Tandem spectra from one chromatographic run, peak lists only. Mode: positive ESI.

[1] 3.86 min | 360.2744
<moz>360.275 358.217 343.196 342.243 333.673 322.240 303.025 284.197 283.190 272.303 268.085 260.173 246.109 226.099 202.102 200.942 191.077 184.075 181.160 179.045 163.073 157.050 144.102 139.076 138.111 115.998 107.085 101.062</moz>
<i>100 12 9 14 13 13 8 20 29 12 12 10 16 8 12 8 12 21 20 18 15 12 11 12 16 13 16 9</i>

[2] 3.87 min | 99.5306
<moz>90.670</moz>
<i>100</i>

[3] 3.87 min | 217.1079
<moz>199.120 183.099 153.092 144.033 142.883 140.825 122.029 109.098</moz>
<i>85 92 100 77 10 95 67 84</i>

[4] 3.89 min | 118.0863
<moz>118.086 106.175</moz>
<i>100 23</i>

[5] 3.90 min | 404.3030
<moz>404.308 396.699 394.710 393.708 388.244 386.233 384.228 371.143 366.264 361.191 351.223 346.322 332.193 326.195 300.091 268.137 268.065 266.122 251.092 245.931 221.152 189.158 182.097 167.071 162.020 89.066</moz>
<i>100 32 60 39 40 36 60 39 38 48 52 10 54 43 41 50 29 28 49 9 36 47 28 39 50 53</i>

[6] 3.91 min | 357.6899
<moz>353.268 352.282 341.218 339.230 331.223 328.364 321.166 309.252 305.178 269.175 249.061 245.068 244.210 238.125 186.103 185.074 184.075 180.053 179.046 171.103 169.094 162.021 161.140 153.089 144.012 133.100 104.104 96.090</moz>
<i>50 25 20 22 34 26 21 23 20 33 23 25 21 23 29 28 100 28 31 28 24 52 21 30 30 30 54 23</i>

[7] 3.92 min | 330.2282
<moz>330.229 328.230 325.226 315.124 313.218 308.993 308.902 295.204 289.095 273.229 271.156 259.173 243.214 209.113 187.132 184.072 183.139 181.127 178.961 162.027 149.059 147.077 130.085 127.109 124.066 122.029 105.029 86.034</moz>
<i>100 21 23 13 16 19 20 20 17 11 16 16 16 19 21 17 10 20 13 20 21 10 20 20 20 12 5 15</i>

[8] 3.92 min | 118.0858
<moz>118.121 118.086</moz>
<i>26 100</i>

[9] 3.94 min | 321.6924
<moz>314.172 313.686 313.172 305.186 302.151 290.150 285.177 270.180 263.164 241.095 234.178 233.175 218.976 207.141 180.056 171.174 162.105 162.018 159.080 144.100 133.100 132.984 121.104 119.084 116.021 95.088 93.065 83.087</moz>
<i>57 41 41 43 39 34 37 56 37 36 57 100 43 63 36 53 40 37 37 43 52 36 59 42 52 51 37 45</i>

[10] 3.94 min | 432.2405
<moz>432.243 430.227 416.164 412.861 412.050 397.242 387.418 385.117 327.201 311.232 294.828 287.097 279.070 275.125 240.179 227.096 213.115 203.183 183.123 177.126 155.068 152.078 149.068 129.058 122.031 119.091 89.060 83.082</moz>
<i>100 49 34 31 36 34 41 48 36 35 41 37 35 36 31 58 36 31 36 36 44 52 42 34 45 43 36 42</i>

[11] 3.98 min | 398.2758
<moz>396.672 383.659 381.233 360.097 347.185 340.913 339.172 332.918 332.240 329.987 323.200 301.726 297.199 279.166 191.066 188.920 159.102 147.096 116.023 105.076 103.076</moz>
<i>57 53 33 49 41 45 35 35 31 36 50 31 49 44 38 42 34 35 62 41 100</i>

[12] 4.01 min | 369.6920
<moz>369.693 351.230 346.952 335.182 315.223 281.169 272.172 253.081 241.079 225.242 201.123 198.109 197.134 189.125 185.073 184.072 179.052 177.033 172.059 167.951 162.022 147.110 144.012 137.095 130.070 114.062 104.107 101.060</moz>
<i>100 22 24 24 23 34 29 26 27 23 24 28 29 27 27 85 30 31 25 28 28 23 27 25 28 33 30 22</i>

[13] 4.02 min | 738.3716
<moz>738.376 700.350 672.059 635.460 597.226 570.150 544.879 532.087 493.302 477.188 466.131 427.173 413.148 355.105 351.223 343.156 309.685 305.137 297.034 258.109 240.080 227.057 226.952 185.080 184.074 140.067 124.998 123.900</moz>
<i>33 10 12 15 16 17 11 16 13 15 12 17 17 18 16 15 24 20 23 15 15 23 12 23 100 23 14 16</i>

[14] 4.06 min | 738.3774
<moz>738.375 722.378 720.365 682.665 680.291 676.576 635.400 560.347 551.129 549.171 538.227 506.172 490.098 475.270 463.290 441.019 421.183 377.288 357.863 294.091 258.107 257.901 239.120 201.125 185.079 184.072 167.068 104.105</moz>
<i>100 6 12 6 6 5 5 5 5 6 6 5 5 7 5 5 6 5 6 7 5 5 5 6 5 36 6 21</i>

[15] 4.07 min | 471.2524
<moz>471.255 469.269 469.231 454.228 453.246 441.144 404.062 358.152 357.147 310.151 309.206 295.234 293.204 276.237 275.204 264.109 254.125 237.108 236.112 228.108 207.081 194.075 191.096 189.034 173.093 169.107 130.048 105.072</moz>
<i>90 6 9 6 8 6 6 18 100 12 6 7 9 7 12 8 12 6 6 10 6 7 6 14 6 6 8 6</i>

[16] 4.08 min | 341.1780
<moz>326.299 326.005 325.251 323.869 322.172 308.158 281.182 275.039 258.901 258.119 244.222 243.865 237.172 209.111 195.021 184.072 166.988 166.085 163.076 161.135 161.089 161.061 159.115 147.110 119.082 103.036 99.077</moz>
<i>21 43 26 35 30 30 26 28 8 48 19 30 30 32 28 100 37 34 14 36 31 37 39 36 24 49 77</i>

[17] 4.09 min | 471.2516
<moz>471.254 454.230 433.176 358.146 357.149 293.208 275.201 257.188 255.137 203.070 196.127 189.033 185.049 179.110 179.050 177.090 177.030 175.034 174.130 169.104 161.094 160.122 159.120 153.126 125.058 115.113 110.130 82.971</moz>
<i>100 14 8 14 44 17 10 8 7 7 7 19 7 15 8 7 8 7 7 7 10 8 7 9 8 8 6 10</i>

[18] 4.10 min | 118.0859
<moz>118.085 118.051 116.967</moz>
<i>100 5 11</i>

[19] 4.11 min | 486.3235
<moz>484.305 483.186 466.273 451.272 448.176 429.262 388.201 379.372 341.945 328.262 314.997 303.178 274.216 227.167 209.957 206.118 195.957 182.948 164.922 147.113 142.942 140.071 123.038 103.072 99.044 84.049</moz>
<i>92 75 46 66 45 62 72 62 56 46 39 92 76 61 44 63 70 61 100 77 61 56 65 69 73 86</i>

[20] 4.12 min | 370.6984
<moz>361.687 354.168 353.200 350.166 330.192 317.213 306.962 297.150 282.181 240.089 226.937 209.163 205.123 187.075 184.076 179.062 162.016 155.140 155.014 144.019 130.048 116.068 116.017 109.100 104.118 104.105 101.074 99.048</moz>
<i>87 33 36 34 44 44 47 34 38 37 40 38 50 32 100 63 33 41 34 40 50 47 92 52 89 79 41 52</i>

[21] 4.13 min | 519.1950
<moz>519.195 517.325 517.293 512.147 507.502 502.181 500.276 498.487 481.047 466.114 416.382 413.277 404.482 401.202 393.223 386.866 361.192 335.699 325.140 324.248 315.820 312.198 302.216 271.114 208.121 197.120 190.130 168.100</moz>
<i>100 14 9 13 15 12 17 14 12 9 11 18 13 12 13 11 13 16 14 16 12 11 12 9 15 15 12 20</i>

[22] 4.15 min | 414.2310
<moz>414.228 412.195 410.203 397.214 389.153 368.017 354.154 313.221 305.130 303.202 302.126 300.125 278.061 276.195 275.201 241.159 199.143 197.136 191.077 181.058 175.121 163.145 160.948 144.946 144.112 142.940 135.047 97.065</moz>
<i>87 24 16 20 20 19 22 26 31 19 19 100 24 26 26 25 33 29 22 29 15 21 29 29 12 78 30 24</i>

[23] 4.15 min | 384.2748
<moz>384.275 382.251 382.192 381.695 371.683 367.279 365.189 333.208 327.079 323.182 311.205 288.287 271.209 269.914 258.112 234.134 223.161 213.170 209.117 205.154 197.139 185.084 184.075 179.028 157.048 139.111 137.055 101.062</moz>
<i>88 27 34 37 30 34 40 22 33 31 29 22 31 25 33 19 25 38 25 100 44 29 33 31 37 24 26 42</i>

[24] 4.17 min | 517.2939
<moz>517.294 515.269 375.198 345.132 341.140 339.259 335.990 327.057 321.241 314.810 301.184 293.189 285.217 280.240 271.202 267.213 245.133 233.233 231.982 208.144 200.973 184.074 182.025 177.123 175.152 155.086 135.121 106.073</moz>
<i>100 27 20 29 20 26 27 24 19 24 41 23 28 23 42 25 26 54 23 25 30 26 20 20 23 19 25 20</i>

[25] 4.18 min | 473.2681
<moz>473.267 455.275 370.246 361.159 360.163 359.165 342.144 341.152 314.169 298.109 266.119 258.134 256.152 247.179 238.127 230.124 220.128 213.096 212.113 198.148 189.034 169.069 168.105 162.027 146.099 144.011 137.095 102.054</moz>
<i>100 9 5 9 20 100 7 6 5 9 7 5 20 6 10 6 5 5 14 5 10 9 5 9 7 5 11 8</i>

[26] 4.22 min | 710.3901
<moz>640.346 639.204 635.110 587.087 580.980 579.037 535.339 501.326 488.115 458.301 446.156 444.922 430.982 421.248 407.084 393.065 361.192 280.183 279.194 278.191 277.912 259.061 249.061 234.145 233.129 215.139 133.100 123.078</moz>
<i>8 8 9 9 10 12 10 13 9 8 8 8 8 8 9 10 7 11 33 100 12 14 11 13 18 13 12 13</i>

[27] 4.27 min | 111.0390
<moz>111.040 107.031 99.014 97.030 91.028 90.007 88.022 87.003</moz>
<i>22 24 20 34 28 27 26 100</i>

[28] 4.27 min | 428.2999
<moz>428.303 426.372 409.258 395.196 387.209 356.072 340.201 286.107 280.257 227.090 225.185 208.175 193.030 189.161 161.132 161.097 151.120 144.100 135.082 131.085 125.093 118.084 117.069 112.117 107.085 101.058 99.082 85.030</moz>
<i>100 9 14 12 14 12 9 9 14 13 18 11 13 12 9 10 9 13 10 12 10 11 14 14 10 10 12 13</i>

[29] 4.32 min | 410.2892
<moz>410.287 403.850 382.010 375.217 371.234 357.036 353.226 352.192 350.891 333.208 296.202 289.091 279.196 214.169 209.111 193.126 189.166 187.034 175.094 161.133 148.035 119.082 115.040 109.114 95.087</moz>
<i>100 27 17 15 23 18 24 23 18 24 22 17 12 13 21 32 28 22 16 24 27 10 23 25 24</i>

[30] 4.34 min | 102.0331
<moz>99.531 97.050 97.032 90.522</moz>
<i>64 83 100 43</i>

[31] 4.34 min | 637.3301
<moz>637.330 635.410 619.316 618.150 614.754 614.232 593.181 570.339 555.304 547.290 524.138 519.289 511.274 500.668 473.041 458.276 351.174 348.920 322.232 316.948 314.873 280.233 279.239 238.960 187.110 177.107 157.090 133.091</moz>
<i>100 36 40 25 31 28 33 29 28 34 34 30 27 34 40 25 40 28 31 27 34 41 34 60 35 34 34 43</i>

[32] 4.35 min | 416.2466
<moz>416.246 401.226 370.293 321.009 300.122 296.969 295.218 277.215 261.081 259.202 256.221 198.156 197.147 179.142 162.138 161.129 159.120 157.087 151.110 145.098 142.938 134.106 133.100 122.029 121.101 109.100 100.095 95.085</moz>
<i>100 16 16 16 17 17 21 28 21 16 21 18 16 16 32 45 18 27 16 16 36 18 20 20 17 21 16 20</i>

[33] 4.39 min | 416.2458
<moz>416.246 375.159 367.174 356.897 332.911 314.835 296.230 296.192 295.221 277.210 264.943 264.080 261.135 259.202 211.131 209.091 195.107 192.072 191.148 187.080 183.131 179.139 163.114 162.944 160.943 142.937 122.026 107.052</moz>
<i>100 53 37 31 36 42 35 39 29 28 25 41 31 29 34 35 41 34 49 28 31 35 41 38 34 54 29 41</i>

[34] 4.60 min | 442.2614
<moz>442.260 427.247 424.244 407.049 399.154 391.282 389.043 365.048 349.218 343.214 323.257 321.247 321.145 311.854 311.177 267.203 243.211 207.143 206.169 199.138 183.099 181.971 165.088 160.117 155.049 149.089 117.090 113.060</moz>
<i>100 33 33 53 33 43 32 48 36 45 38 63 44 32 35 35 36 43 43 36 44 35 33 40 44 44 32 44</i>

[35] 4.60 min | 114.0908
<moz>114.091 79.141</moz>
<i>100 19</i>

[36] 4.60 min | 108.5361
<moz>106.071 100.091 100.014 90.948 77.996</moz>
<i>88 57 100 95 100</i>

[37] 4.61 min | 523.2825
<moz>523.284 438.688 420.282 385.894 379.225 346.242 260.054 231.142 229.149 215.146 202.108 198.134 193.121 185.033 183.086 180.096 177.113 175.113 173.133 171.119 163.079 159.147 154.935 144.012 143.080 139.073 137.132 117.068</moz>
<i>100 24 22 28 23 23 22 26 23 29 22 24 27 24 32 22 24 23 28 28 26 26 24 22 23 24 26 29</i>

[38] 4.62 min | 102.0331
<moz>97.029 88.021 79.019</moz>
<i>100 62 47</i>

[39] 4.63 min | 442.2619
<moz>442.264 428.081 321.241 304.233 303.232 285.223 267.212 244.154 239.089 221.176 215.145 201.128 189.121 187.116 183.117 171.116 169.104 167.149 163.155 161.132 147.115 135.079 133.104 129.067 107.083 105.069 101.056 99.079</moz>
<i>100 25 33 29 43 24 23 25 21 22 28 42 34 28 26 58 24 22 23 36 22 22 24 31 21 22 26 26</i>

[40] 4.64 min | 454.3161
<moz>454.314 452.244 436.950 402.218 302.161 301.139 282.013 256.135 255.179 253.207 251.124 227.126 221.079 215.180 199.056 187.113 185.071 175.063 159.125 143.090 137.137 133.102 119.086 107.062 95.012 93.067 91.062 85.030</moz>
<i>100 8 8 10 8 9 11 10 7 7 10 9 8 9 11 8 8 10 9 13 7 9 12 8 9 9 12 13</i>

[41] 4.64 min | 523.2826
<moz>523.279 521.343 521.307 498.478 446.152 446.097 421.277 420.266 415.244 406.884 404.482 391.085 373.126 370.064 353.137 345.250 327.226 267.213 239.148 237.154 212.941 198.137 197.128 195.966 187.143 172.949 149.099 93.069</moz>
<i>100 32 37 29 24 24 27 22 31 41 24 31 34 26 22 27 33 24 26 25 27 28 52 34 24 26 31 29</i>

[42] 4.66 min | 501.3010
<moz>501.295 499.316 484.297 482.330 403.431 387.187 367.128 360.870 347.978 347.229 347.059 344.416 323.250 315.174 295.973 287.235 277.143 269.225 250.909 224.139 208.181 189.114 180.048 179.053 171.113 133.058 109.065 99.079</moz>
<i>100 52 34 31 38 38 41 31 48 56 40 39 40 33 32 32 30 49 30 40 31 32 34 55 27 35 47 30</i>

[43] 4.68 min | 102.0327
<moz>90.524 88.862 88.020 84.403</moz>
<i>81 21 100 53</i>

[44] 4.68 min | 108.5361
<moz>98.510 98.014 96.007</moz>
<i>100 48 40</i>

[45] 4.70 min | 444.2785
<moz>444.274 442.256 381.245 379.229 323.258 307.262 305.254 287.239 249.184 227.129 216.986 209.153 207.177 193.157 191.145 187.150 185.114 181.119 173.127 163.152 161.142 157.085 149.135 147.120 133.102 127.080 123.083 91.056</moz>
<i>100 12 12 13 20 16 21 24 14 13 12 14 14 15 12 13 13 12 12 16 14 16 16 16 20 15 17 13</i>

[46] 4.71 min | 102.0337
<moz>97.027 91.024 88.022 80.016 79.018</moz>
<i>43 22 100 23 23</i>

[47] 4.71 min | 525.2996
<moz>525.301 523.324 507.278 507.103 491.225 473.348 471.361 427.124 410.203 409.181 389.240 381.905 374.979 347.259 331.187 310.928 306.172 249.149 236.820 234.087 226.141 209.088 208.092 192.070 181.103 145.070 131.082 97.065</moz>
<i>100 26 36 23 55 28 30 29 29 32 32 32 28 27 24 23 29 25 23 24 27 26 35 25 31 26 26 34</i>

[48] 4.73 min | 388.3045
<moz>388.306 386.286 371.235 371.104 368.271 351.189 331.205 305.206 289.165 288.966 268.948 191.175 187.959 185.146 184.069 167.150 162.027 144.105 109.096 85.028</moz>
<i>100 15 7 11 7 7 5 8 10 7 7 11 5 19 8 6 10 9 6 10</i>

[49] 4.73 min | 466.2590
<moz>466.260 442.891 440.259 431.230 430.248 429.254 425.137 424.089 409.229 397.230 381.233 360.033 260.712 259.170 242.925 237.074 205.069 197.128 196.066 175.136 173.161 168.038 157.035 149.019 145.099 125.830 89.057</moz>
<i>100 43 40 43 49 37 27 28 45 54 31 31 41 40 35 54 59 69 33 49 45 80 45 60 58 7 58</i>

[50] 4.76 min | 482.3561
<moz>482.361 467.312 459.174 381.237 367.281 366.282 365.275 336.953 331.135 307.268 291.082 277.005 262.212 242.247 241.232 240.236 217.115 209.085 197.120 175.115 163.040 158.081 141.071 140.068 137.134 137.062 126.050 121.099</moz>
<i>51 18 17 25 18 27 100 19 16 59 17 17 37 21 16 23 31 14 16 15 24 25 20 27 34 24 23 15</i>

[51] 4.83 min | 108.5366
<moz>98.512 97.514</moz>
<i>100 59</i>

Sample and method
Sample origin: Homo sapiens
Acquired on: maXis
Run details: clinical group: healthy; method: C18 positive ESI, maXis Q-TOF; time: week 0.5; material: skin swab, Armpit; treatment: personal products before study
Dataset: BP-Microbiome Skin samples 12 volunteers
